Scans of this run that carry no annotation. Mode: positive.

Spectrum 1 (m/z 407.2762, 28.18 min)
ProductMz, INTENSITY
407.2773, 10000
237.1463, 3862
253.0978, 2072
211.1304, 1290
263.1266, 982
349.2863, 960
306.2434, 869
238.1501, 818
321.1965, 763
329.2946, 599

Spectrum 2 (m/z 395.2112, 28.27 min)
ProductMz, INTENSITY
223.0870, 10000
224.0941, 5488
225.1018, 2722
395.2125, 1575
237.1026, 817
211.0867, 522
117.0702, 365
226.1057, 350
238.1093, 339
195.0923, 334

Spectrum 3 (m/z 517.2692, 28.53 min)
ProductMz, INTENSITY
497.2807, 10000
405.1808, 7651
498.2843, 4561
404.1738, 4211
515.2917, 4158
225.0664, 4099
418.1534, 2532
500.2677, 2319
419.1604, 2125
406.1843, 2001

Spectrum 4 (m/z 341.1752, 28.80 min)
ProductMz, INTENSITY
341.1762, 10000
196.0636, 459
299.1279, 176
332.6749, 77
263.0825, 69
298.1212, 62
197.0695, 59
306.1367, 57
321.2805, 54
327.1787, 53

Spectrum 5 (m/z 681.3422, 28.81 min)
ProductMz, INTENSITY
681.3448, 10000
653.3489, 146
89.0596, 104
117.0918, 95
103.0755, 93
453.2177, 82
469.3049, 81
439.2018, 76
654.3521, 65
59.0491, 63

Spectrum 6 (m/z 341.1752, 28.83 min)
ProductMz, INTENSITY
341.1762, 10000
196.0638, 467
299.1287, 179
332.6749, 92
298.1212, 76
263.0822, 75
327.1791, 71
306.1362, 64
197.0696, 53

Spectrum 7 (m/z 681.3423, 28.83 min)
ProductMz, INTENSITY
681.3449, 10000
653.3503, 139
103.0756, 72
654.3541, 64
469.3046, 54
89.0599, 51

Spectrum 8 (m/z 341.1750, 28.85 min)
ProductMz, INTENSITY
341.1762, 10000
196.0639, 506
299.1284, 212
332.6755, 103
263.0821, 87
298.1221, 83
327.1791, 71
306.1360, 65
333.1765, 57

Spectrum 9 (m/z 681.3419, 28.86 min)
ProductMz, INTENSITY
681.3446, 10000
653.3488, 128
469.3054, 61
654.3526, 57
103.0758, 53

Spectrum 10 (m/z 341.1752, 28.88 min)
ProductMz, INTENSITY
341.1761, 10000
196.0637, 489
299.1284, 202
263.0826, 94
332.6753, 89
321.2791, 77
298.1214, 74
327.1785, 70
306.1365, 70
264.0893, 53

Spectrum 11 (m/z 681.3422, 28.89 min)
ProductMz, INTENSITY
681.3444, 10000
653.3495, 129
469.3050, 70
654.3539, 70
89.0598, 61
103.0755, 60
117.0912, 54

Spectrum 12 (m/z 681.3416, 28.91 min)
ProductMz, INTENSITY
681.3446, 10000
653.3491, 130
103.0756, 111
117.0915, 110
89.0597, 95
441.2175, 94
469.3047, 91
423.2073, 77
439.2016, 72
59.0493, 67

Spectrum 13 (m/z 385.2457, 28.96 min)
ProductMz, INTENSITY
317.1841, 10000
233.1153, 2805
318.1876, 1992
385.2470, 1476
273.1948, 1160
84.0808, 470
107.0581, 385
234.1190, 356
319.1968, 346

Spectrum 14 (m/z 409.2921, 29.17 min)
ProductMz, INTENSITY
409.2924, 10000
239.1626, 4375
211.1307, 1984
302.2112, 1970
407.2775, 1735
223.0871, 1545
260.2015, 1484
238.1104, 1360
251.1169, 1313
237.1020, 1055

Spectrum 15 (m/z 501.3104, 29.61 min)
ProductMz, INTENSITY
209.0713, 10000
210.0746, 1637
293.2481, 1064
181.0765, 494
209.1545, 259
294.2514, 240

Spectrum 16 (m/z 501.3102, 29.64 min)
ProductMz, INTENSITY
209.0712, 10000
210.0745, 1625
293.2481, 1040
181.0764, 546
209.1546, 284
294.2517, 237

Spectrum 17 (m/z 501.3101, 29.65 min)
ProductMz, INTENSITY
209.0713, 10000
210.0746, 1777
293.2481, 1111
181.0764, 577
209.1548, 305
294.2516, 251

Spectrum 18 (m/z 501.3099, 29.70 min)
ProductMz, INTENSITY
209.0713, 10000
210.0744, 2194
293.2479, 1384
181.0763, 718
209.1546, 424
294.2513, 315
209.2387, 243

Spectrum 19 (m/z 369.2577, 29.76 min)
ProductMz, INTENSITY
369.2554, 10000
293.2118, 239
213.0662, 160
284.1523, 159
125.0594, 151
277.2169, 135
310.1101, 117
339.1490, 94
295.2265, 92
305.2595, 84

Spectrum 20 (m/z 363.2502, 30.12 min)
ProductMz, INTENSITY
323.2949, 10000
363.2510, 2532
324.2988, 2281
315.2682, 447
85.1010, 231
295.2644, 223
361.1903, 214
197.0708, 202

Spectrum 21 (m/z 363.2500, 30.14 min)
ProductMz, INTENSITY
323.2948, 10000
363.2509, 3147
324.2989, 2145
221.1537, 374
361.1927, 302
85.1008, 287
295.2652, 278
315.2690, 275
95.0860, 222
325.3016, 218

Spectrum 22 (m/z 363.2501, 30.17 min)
ProductMz, INTENSITY
323.2951, 10000
363.2510, 4458
324.2989, 2144
221.1545, 552
361.2696, 384
95.0857, 361
85.1013, 326
295.2631, 307
349.2908, 267
361.1926, 233

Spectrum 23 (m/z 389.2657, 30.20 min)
ProductMz, INTENSITY
221.1540, 10000
389.2665, 1831
97.0761, 1741
222.1575, 1614
305.2479, 1072
137.0603, 344
85.0764, 206

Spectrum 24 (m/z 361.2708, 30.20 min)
ProductMz, INTENSITY
323.2947, 10000
359.2675, 2646
324.2994, 1825
361.2712, 1521
327.1936, 1185
221.1531, 759
85.1006, 688
282.2517, 524
113.0962, 365
95.0853, 362

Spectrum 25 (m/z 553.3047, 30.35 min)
ProductMz, INTENSITY
441.2179, 10000
423.2072, 4482
442.2214, 3240
223.0869, 1566
424.2108, 1366
443.2244, 547
497.2806, 368
513.3113, 352
224.0907, 279
265.0612, 272

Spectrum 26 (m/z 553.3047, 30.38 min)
ProductMz, INTENSITY
441.2177, 10000
423.2070, 4392
442.2210, 3201
223.0869, 1553
424.2101, 1437
443.2242, 518
513.3091, 344
497.2809, 331
224.0908, 271
265.0616, 247

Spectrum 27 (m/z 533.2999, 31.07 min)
ProductMz, INTENSITY
515.2913, 10000
516.2946, 3699
533.3016, 2245
295.2640, 1849
213.1024, 980
497.2805, 780
517.2978, 739
487.2962, 621
212.0946, 550
431.1967, 546

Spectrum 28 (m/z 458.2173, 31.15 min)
ProductMz, INTENSITY
458.2187, 10000
221.1540, 9814
207.1386, 3787
208.1452, 2705
222.1575, 1873
291.2325, 1229
204.1380, 922
167.9941, 846
374.1251, 813
387.3012, 679

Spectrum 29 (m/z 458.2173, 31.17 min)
ProductMz, INTENSITY
458.2190, 10000
221.1540, 9385
207.1383, 3650
208.1456, 2356
222.1575, 1456
291.2322, 1184
167.9940, 911
374.1243, 755
166.9864, 494
209.1515, 480

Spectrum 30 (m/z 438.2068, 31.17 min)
ProductMz, INTENSITY
252.9933, 10000
254.9904, 6250
217.0168, 4333
198.2221, 3667
186.2222, 1641
209.9877, 1326
253.9970, 1228
184.2065, 1216
219.0138, 1168
218.0216, 859

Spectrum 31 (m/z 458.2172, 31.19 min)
ProductMz, INTENSITY
458.2188, 10000
221.1539, 8105
207.1383, 3289
208.1454, 2072
222.1577, 1267
167.9940, 986
291.2324, 952
374.1246, 781
166.9861, 525
123.0443, 517

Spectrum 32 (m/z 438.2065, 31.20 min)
ProductMz, INTENSITY
252.9933, 10000
254.9906, 6177
217.0167, 4360
198.2220, 3721
186.2222, 1816
209.9874, 1450
253.9966, 1337
184.2064, 1256
219.0139, 1179
211.9846, 850

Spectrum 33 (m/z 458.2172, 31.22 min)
ProductMz, INTENSITY
458.2188, 10000
221.1540, 8032
207.1384, 3342
208.1456, 2242
222.1576, 1400
167.9939, 1155
291.2325, 985
374.1251, 753
166.9861, 688
123.0444, 594

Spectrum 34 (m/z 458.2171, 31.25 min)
ProductMz, INTENSITY
458.2189, 10000
221.1540, 8066
207.1384, 3416
208.1455, 2227
222.1577, 1295
167.9939, 1086
291.2324, 928
374.1250, 783
166.9860, 720
123.0443, 611

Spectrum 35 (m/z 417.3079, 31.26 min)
ProductMz, INTENSITY
417.3094, 10000
258.1706, 3496
403.1452, 1608
343.2365, 1252
259.1736, 688
230.1401, 588
110.0600, 565
320.2009, 494
336.1968, 475
287.1734, 463

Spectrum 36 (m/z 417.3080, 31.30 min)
ProductMz, INTENSITY
417.3094, 10000
258.1706, 3040
343.2358, 1225
415.2939, 893
403.1448, 706
259.1740, 515
110.0602, 504
287.1736, 415
230.1392, 306
402.2797, 272

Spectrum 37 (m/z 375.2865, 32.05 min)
ProductMz, INTENSITY
233.1077, 10000
375.2878, 2976
234.1110, 1909
232.0996, 850
206.0847, 501
221.1539, 382
221.1082, 371
198.0799, 346
236.0946, 308
211.0861, 303

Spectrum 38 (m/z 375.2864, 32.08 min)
ProductMz, INTENSITY
233.1078, 10000
375.2877, 4666
234.1115, 1973
232.0993, 838
206.0838, 579
198.0804, 488
211.0882, 475
295.2647, 338
373.2713, 338
231.0926, 301

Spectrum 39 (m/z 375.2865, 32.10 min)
ProductMz, INTENSITY
233.1075, 10000
375.2877, 5303
234.1127, 1288
232.0994, 951
373.2711, 823
295.2637, 727
198.0791, 655
206.0843, 539
221.1546, 457
211.0851, 418

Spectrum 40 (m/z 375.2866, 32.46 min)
ProductMz, INTENSITY
375.2879, 10000
319.2264, 175
207.0923, 151
156.1368, 145
292.2655, 90
345.1588, 78
316.2611, 74
356.2977, 70
195.0925, 65
344.2591, 63

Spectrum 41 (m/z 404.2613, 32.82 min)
ProductMz, INTENSITY
322.1841, 10000
323.1874, 2059
404.2627, 1908
324.1828, 503

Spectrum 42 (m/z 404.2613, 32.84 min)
ProductMz, INTENSITY
322.1842, 10000
323.1875, 2031
404.2628, 1908
324.1829, 493

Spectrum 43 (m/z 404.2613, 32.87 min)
ProductMz, INTENSITY
322.1842, 10000
323.1875, 2029
404.2627, 1989
324.1829, 513

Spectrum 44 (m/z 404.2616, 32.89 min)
ProductMz, INTENSITY
322.1843, 10000
323.1878, 2120
404.2628, 2085
324.1824, 527

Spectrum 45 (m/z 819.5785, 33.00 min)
ProductMz, INTENSITY
819.5815, 10000
89.0598, 65
133.0864, 52

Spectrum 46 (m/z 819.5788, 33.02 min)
ProductMz, INTENSITY
819.5817, 10000
89.0600, 54

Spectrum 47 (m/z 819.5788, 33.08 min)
ProductMz, INTENSITY
819.5817, 10000
133.0863, 56
89.0597, 55

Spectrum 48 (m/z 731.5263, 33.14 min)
ProductMz, INTENSITY
731.5292, 10000
731.8433, 158

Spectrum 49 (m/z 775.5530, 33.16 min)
ProductMz, INTENSITY
775.5555, 10000
89.0599, 63

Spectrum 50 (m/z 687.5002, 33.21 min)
ProductMz, INTENSITY
687.5028, 10000
687.8089, 154
687.8032, 150

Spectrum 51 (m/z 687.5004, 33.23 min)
ProductMz, INTENSITY
687.5027, 10000
687.8041, 211

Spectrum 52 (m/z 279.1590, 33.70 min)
ProductMz, INTENSITY
149.0236, 10000
86.0966, 1432
150.0252, 1324
57.0692, 573
149.1341, 489
194.1765, 477
97.0643, 465
262.2156, 442
71.0860, 406
235.2276, 406

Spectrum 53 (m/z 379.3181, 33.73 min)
ProductMz, INTENSITY
379.3192, 10000
234.1157, 6726
235.1237, 2104
195.0932, 1807
221.1082, 1490
248.1315, 633
89.0610, 527
377.3261, 521
364.1902, 442
196.0961, 429

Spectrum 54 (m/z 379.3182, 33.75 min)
ProductMz, INTENSITY
379.3191, 10000
234.1157, 9162
195.0927, 5578
235.1212, 2080
221.1077, 1338
321.1392, 741
364.1928, 685
196.0945, 672
222.1133, 623
248.1310, 442

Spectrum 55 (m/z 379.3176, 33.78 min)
ProductMz, INTENSITY
379.3188, 10000
234.1160, 7646
195.0914, 6530
235.1199, 2245
196.0942, 1629
208.2054, 1122
84.0813, 1021
222.1138, 879
232.0982, 717
221.1065, 696

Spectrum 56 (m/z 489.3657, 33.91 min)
ProductMz, INTENSITY
489.3669, 10000
331.2250, 8633
101.0711, 1875
332.2286, 1760
415.2953, 1470
487.3613, 434
107.0582, 417
289.2144, 406
416.2970, 359
321.1967, 342

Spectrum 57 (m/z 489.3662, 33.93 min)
ProductMz, INTENSITY
489.3674, 10000
331.2251, 9727
332.2291, 1842
415.2938, 1620
101.0712, 1375
107.0586, 511
487.3596, 442
416.2965, 349
333.2321, 328
283.1304, 288

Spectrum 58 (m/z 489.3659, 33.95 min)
ProductMz, INTENSITY
331.2253, 10000
489.3674, 9272
332.2279, 1940
101.0713, 1844
415.2928, 1565
487.3620, 597
283.1317, 568
107.0578, 451
416.2962, 403
85.0759, 344

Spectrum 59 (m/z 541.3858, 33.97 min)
ProductMz, INTENSITY
541.3878, 10000
499.3193, 3733
500.3225, 1697
428.2906, 1583
343.1893, 695
523.3769, 580
429.2936, 465
501.3263, 377
456.2850, 356
539.3926, 289

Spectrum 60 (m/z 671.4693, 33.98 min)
ProductMz, INTENSITY
671.4720, 10000
198.1281, 163
115.0764, 83
117.0904, 79
73.0283, 78
81.0316, 65
669.4427, 63
447.2937, 55
101.0703, 55
397.3302, 54

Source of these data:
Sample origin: Pseudomonas aurantiaca
Mass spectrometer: maXis
Preparation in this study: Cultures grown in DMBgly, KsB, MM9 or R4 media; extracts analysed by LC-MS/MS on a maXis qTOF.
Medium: KsB
Strain: PB-St2
Project: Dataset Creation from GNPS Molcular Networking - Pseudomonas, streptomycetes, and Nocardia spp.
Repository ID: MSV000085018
